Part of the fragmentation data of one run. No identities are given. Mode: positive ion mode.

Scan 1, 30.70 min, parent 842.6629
124.8901 36; 184.0990 999; 185.0161 134; 186.0000 39; 264.2020 65; 605.3540 51; 606.4050 149

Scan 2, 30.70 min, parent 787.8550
86.8760 999; 96.9361 241; 98.1350 597; 99.0020 350; 105.8810 328; 106.9020 500; 125.8350 851; 127.8880 504; 264.2470 987; 586.6490 671

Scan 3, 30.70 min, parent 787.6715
86.8960 232; 183.9190 999; 185.9260 54; 264.2260 53; 265.2440 37; 587.6630 53; 770.7380 55

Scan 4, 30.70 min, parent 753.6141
86.0940 43; 184.0950 999; 185.0710 284; 186.0421 111; 570.5810 39

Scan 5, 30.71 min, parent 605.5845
86.0660 249; 259.1270 228; 299.2110 966; 300.2880 768; 346.2770 695; 347.4171 867; 348.3770 361; 547.3461 883; 571.5900 999; 588.6271 838

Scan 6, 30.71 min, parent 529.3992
86.0291 80; 87.0840 48; 102.0181 47; 104.1120 856; 105.0700 214; 184.0430 999; 185.0490 102; 369.2440 138; 512.3500 267; 513.4100 49

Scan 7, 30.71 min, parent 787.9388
86.8850 109; 99.0750 77; 100.0500 73; 106.8900 45; 125.8740 88; 127.8380 53; 183.8840 999; 264.2470 99; 586.7050 59; 769.7770 42

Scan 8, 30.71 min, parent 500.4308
58.9580 125; 74.0370 999; 102.1120 149; 195.0970 48; 203.1881 50; 314.2280 43; 429.2321 58; 444.4030 113; 447.3621 54; 485.2180 94

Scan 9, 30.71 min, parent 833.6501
86.1080 116; 125.0071 33; 146.9500 96; 184.0370 999; 185.0410 140; 650.5760 564; 774.5681 201

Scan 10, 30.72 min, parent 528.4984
86.0260 65; 102.0421 73; 104.0741 763; 184.0721 999; 511.4410 178

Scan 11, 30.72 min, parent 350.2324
56.9010 231; 74.0580 239; 133.0840 465; 161.1240 263; 171.0920 999; 206.0911 351; 224.2320 244; 234.0480 276; 252.1250 684; 294.1800 852

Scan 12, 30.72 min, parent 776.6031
86.0700 88; 146.9560 117; 184.0921 999; 185.1110 140; 315.1830 87; 316.3460 128; 385.2860 84; 593.6061 144; 652.6561 646; 717.5931 115

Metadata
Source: Homo sapiens
Instrument: Orbitrap Eclipse
Material: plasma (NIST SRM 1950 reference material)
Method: MS/MS in quadrupole linear ion trap
Data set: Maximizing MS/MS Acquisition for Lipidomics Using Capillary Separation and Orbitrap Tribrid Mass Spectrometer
